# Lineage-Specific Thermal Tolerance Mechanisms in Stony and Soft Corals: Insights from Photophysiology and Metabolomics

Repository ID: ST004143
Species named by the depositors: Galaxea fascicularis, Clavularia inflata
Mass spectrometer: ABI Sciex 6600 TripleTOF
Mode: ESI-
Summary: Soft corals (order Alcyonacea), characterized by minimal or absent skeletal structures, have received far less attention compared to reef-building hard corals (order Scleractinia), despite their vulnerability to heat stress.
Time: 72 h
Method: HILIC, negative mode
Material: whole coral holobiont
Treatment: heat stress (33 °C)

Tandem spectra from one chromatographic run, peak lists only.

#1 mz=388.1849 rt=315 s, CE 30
153.0305[999]
172.1035[706]

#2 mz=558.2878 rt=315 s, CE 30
485.2466[621]
514.2639[448]
528.2689[389]
558.2822[999]

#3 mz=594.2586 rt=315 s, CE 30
594.2549[999]
594.2769[116]
594.3269[186]

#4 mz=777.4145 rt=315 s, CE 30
777.3821[217]
777.4235[999]

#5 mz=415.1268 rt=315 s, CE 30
61.9890[626]
113.0166[801]
175.0087[111]
197.0863[999]

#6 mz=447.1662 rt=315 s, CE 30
430.1453[999]

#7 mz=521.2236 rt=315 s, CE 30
300.1590[211]
357.1920[209]
477.2105[193]
485.2480[999]

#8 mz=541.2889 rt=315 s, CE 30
174.9957[585]
511.2556[999]
541.2822[514]

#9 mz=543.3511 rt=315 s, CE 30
216.1443[21]
499.2411[260]
499.3160[195]
499.3367[130]
513.3097[263]
543.3541[999]

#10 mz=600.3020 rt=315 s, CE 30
556.2729[420]
600.3058[999]

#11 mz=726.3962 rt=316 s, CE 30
682.3477[999]

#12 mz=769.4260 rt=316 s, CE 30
769.4053[623]
769.4326[999]
769.4659[204]
769.4827[285]

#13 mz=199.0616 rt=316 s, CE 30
59.0136[999]

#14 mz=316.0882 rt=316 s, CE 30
61.9883[999]

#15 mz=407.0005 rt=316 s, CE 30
59.0190[25]
96.9600[31]
170.9888[63]
170.9993[84]
285.0241[189]
285.0483[54]
388.9940[362]
407.0035[999]

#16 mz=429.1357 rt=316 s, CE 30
61.9896[999]
131.0307[68]
134.0472[234]
175.0421[59]
394.1957[445]

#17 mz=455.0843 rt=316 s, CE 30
73.0336[68]
83.0143[58]
84.9976[58]
85.0327[131]
99.0072[165]
112.9884[286]
142.9950[114]
145.0125[277]
155.0132[187]
171.0108[124]
171.0227[41]
173.0088[219]
187.0227[87]
187.0458[152]
199.0026[101]
203.0368[316]
213.0259[69]
231.0335[999]
249.0394[75]
387.0374[62]
437.0664[66]

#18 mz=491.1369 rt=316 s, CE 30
61.9893[999]
461.1859[88]

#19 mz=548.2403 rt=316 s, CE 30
61.9888[343]
485.2492[999]

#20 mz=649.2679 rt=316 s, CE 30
142.0526[121]
605.2977[187]
649.2663[999]

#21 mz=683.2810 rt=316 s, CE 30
595.2785[751]
611.2582[368]
623.2550[212]
683.2877[999]

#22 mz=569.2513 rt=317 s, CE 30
263.1247[11]
281.1373[17]
415.1743[5]
525.2683[7]
552.2349[7]
569.2522[999]

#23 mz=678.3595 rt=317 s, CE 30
61.9900[121]
569.2641[458]
634.3248[773]
678.3563[999]

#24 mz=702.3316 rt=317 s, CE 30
684.3086[49]
684.3361[247]
702.3398[999]

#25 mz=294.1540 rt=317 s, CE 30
59.0141[737]
109.0287[250]
193.0741[999]

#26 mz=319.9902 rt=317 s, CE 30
61.9872[253]
140.0391[988]
200.0591[999]
215.9750[283]
225.9843[386]

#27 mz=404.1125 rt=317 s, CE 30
61.9883[999]

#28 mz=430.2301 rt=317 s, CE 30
61.9891[999]
88.0446[384]
159.0736[206]
223.1118[489]
285.1986[415]
386.1949[804]
386.2122[322]
430.2237[849]

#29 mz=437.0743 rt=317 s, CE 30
57.0361[44]
83.0168[53]
99.0067[450]
99.0161[116]
111.0095[446]
112.9877[419]
129.0196[100]
145.0145[999]
173.0092[384]
231.0184[133]
231.0336[400]
359.0521[111]
419.0288[120]
419.0532[179]
437.0720[794]

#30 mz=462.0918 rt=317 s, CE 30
259.0200[138]
301.0286[124]
361.0392[109]
462.0872[999]

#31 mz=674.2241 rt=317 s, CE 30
61.9866[201]
244.0836[999]
245.0931[601]
674.2307[996]

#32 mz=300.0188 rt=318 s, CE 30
71.0168[117]
94.0323[90]
136.0413[270]
148.0419[113]
156.0168[58]
192.0284[673]
198.0185[65]
200.0411[392]
226.0044[70]
226.0195[313]
228.0317[314]
256.0274[999]

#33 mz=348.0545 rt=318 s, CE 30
59.0173[145]
70.0310[105]
114.0162[168]
120.9804[207]
123.0536[139]
138.9845[999]
167.0590[81]
175.0278[540]
190.0504[476]
193.0431[785]
193.0608[174]
226.0677[283]
237.0422[290]
252.0701[498]
271.0043[103]
271.0251[103]

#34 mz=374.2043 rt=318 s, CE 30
61.9889[40]
74.0288[44]
104.0355[144]
112.0421[81]
136.0524[90]
144.1147[154]
154.0602[127]
156.1149[224]
172.1044[168]
174.1262[102]
186.1330[175]
213.1128[75]
227.1424[232]
251.1519[122]
252.1370[305]
258.1721[247]
269.1592[168]
269.1691[126]
270.1806[63]
287.1805[195]
312.2095[204]
327.1624[70]
327.1825[139]
344.1976[999]
374.2072[50]

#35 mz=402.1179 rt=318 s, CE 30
61.9889[111]
135.0262[368]
244.0913[220]
269.0166[115]
284.0316[593]
358.1619[266]
358.1737[999]

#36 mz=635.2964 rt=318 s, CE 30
244.0835[999]
282.1333[179]

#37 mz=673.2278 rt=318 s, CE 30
244.0848[999]

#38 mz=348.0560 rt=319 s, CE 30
43.0001[64]
102.0046[99]
114.0219[105]
120.9808[252]
123.0572[272]
138.9914[193]
167.0463[42]
175.0271[130]
190.0478[406]
193.0434[999]
208.0625[589]
219.0328[242]
226.0719[147]
226.0808[49]
234.0566[550]
237.0374[50]
237.0451[252]
252.0701[104]
253.0030[234]
271.0114[484]

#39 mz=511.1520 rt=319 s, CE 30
150.0547[74]
200.0900[68]
244.0813[999]
248.0607[51]
266.0653[76]
511.1560[298]

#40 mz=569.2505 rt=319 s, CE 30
166.0593[6]
245.0855[5]
281.1288[14]
281.1400[8]
338.1644[22]
525.2652[28]
569.2556[999]
